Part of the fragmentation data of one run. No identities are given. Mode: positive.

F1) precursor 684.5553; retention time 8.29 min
Product m/z, I
120.016, 3
138.028, 2
333.269, 1
374.259, 88
375.262, 22
376.267, 2
569.488, 1
684.555, 100

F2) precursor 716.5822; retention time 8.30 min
Product m/z, I
116.044, 2
120.017, 1
138.028, 2
365.294, 3
374.259, 77
375.262, 21
376.267, 3
392.266, 1
406.287, 2
434.283, 2
656.551, 1
713.589, 2
714.596, 4
716.580, 100

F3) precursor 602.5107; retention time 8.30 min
Product m/z, I
120.017, 2
209.062, 1
311.137, 2
329.145, 2
360.239, 1
374.259, 64
375.261, 13
376.261, 2
503.240, 2
543.439, 2
565.248, 1
599.503, 3
600.521, 3
602.510, 100

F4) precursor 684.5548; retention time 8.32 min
Product m/z, I
120.015, 3
138.028, 2
333.266, 1
374.260, 74
375.263, 18
376.266, 3
569.491, 1
684.555, 100

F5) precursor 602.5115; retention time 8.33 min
Product m/z, I
120.015, 2
138.028, 2
223.077, 2
248.182, 1
277.200, 2
374.260, 69
375.262, 16
376.266, 3
565.240, 1
599.466, 4
599.627, 2
600.301, 2
600.487, 1
602.511, 100

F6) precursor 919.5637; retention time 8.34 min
Product m/z, I
551.264, 37
552.268, 23
563.265, 20
578.284, 34
591.259, 89
592.261, 49
621.266, 25
622.282, 38
639.282, 31
677.295, 45
901.552, 35
902.556, 23
917.580, 44
919.562, 100

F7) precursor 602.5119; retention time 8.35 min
Product m/z, I
120.016, 3
179.049, 2
209.061, 2
267.107, 2
290.234, 3
360.243, 1
374.259, 80
375.263, 14
376.269, 2
599.467, 2
599.534, 3
599.638, 2
600.436, 1
602.511, 100

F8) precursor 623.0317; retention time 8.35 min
Product m/z, I
331.946, 12
351.950, 9
393.963, 18
395.959, 7
413.971, 10
415.965, 8
455.983, 15
475.990, 17
477.985, 25
540.004, 80
541.007, 12
558.014, 37
621.394, 6
623.031, 100

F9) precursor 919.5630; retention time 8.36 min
Product m/z, I
551.269, 40
552.271, 27
578.290, 19
591.258, 100
592.259, 44
621.280, 17
622.280, 27
639.278, 37
659.295, 15
677.298, 59
678.312, 20
902.552, 19
917.583, 36
919.563, 88

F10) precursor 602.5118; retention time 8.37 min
Product m/z, I
120.017, 6
123.014, 2
138.028, 2
277.203, 1
290.234, 3
291.233, 2
360.238, 2
374.260, 88
375.265, 16
376.267, 4
599.509, 2
599.551, 2
600.503, 2
602.511, 100

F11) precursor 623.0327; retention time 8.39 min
Product m/z, I
289.930, 6
331.942, 10
351.949, 6
393.966, 16
413.969, 13
415.971, 12
455.980, 14
475.990, 16
477.983, 37
540.006, 83
541.006, 11
558.017, 27
620.389, 13
623.031, 100

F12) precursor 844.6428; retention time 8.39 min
Product m/z, I
224.148, 4
262.128, 8
263.129, 2
374.262, 2
376.204, 9
490.384, 2
503.302, 5
504.320, 2
576.429, 2
604.459, 4
616.396, 7
617.396, 2
731.558, 2
844.642, 100

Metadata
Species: Moorena bouillonii
Mass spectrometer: impact HD
Shrimp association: shrimp
Material: cyanobacterial biomass
Latitude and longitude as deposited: 10.57 N, 72.63 E
Extract: dichloromethane-methanol (2:1)
Setting: Lakshadweep Islands
Title: Moorena bouillonii extracts
Tags: Cyanobacterium, Moorena bouillonii
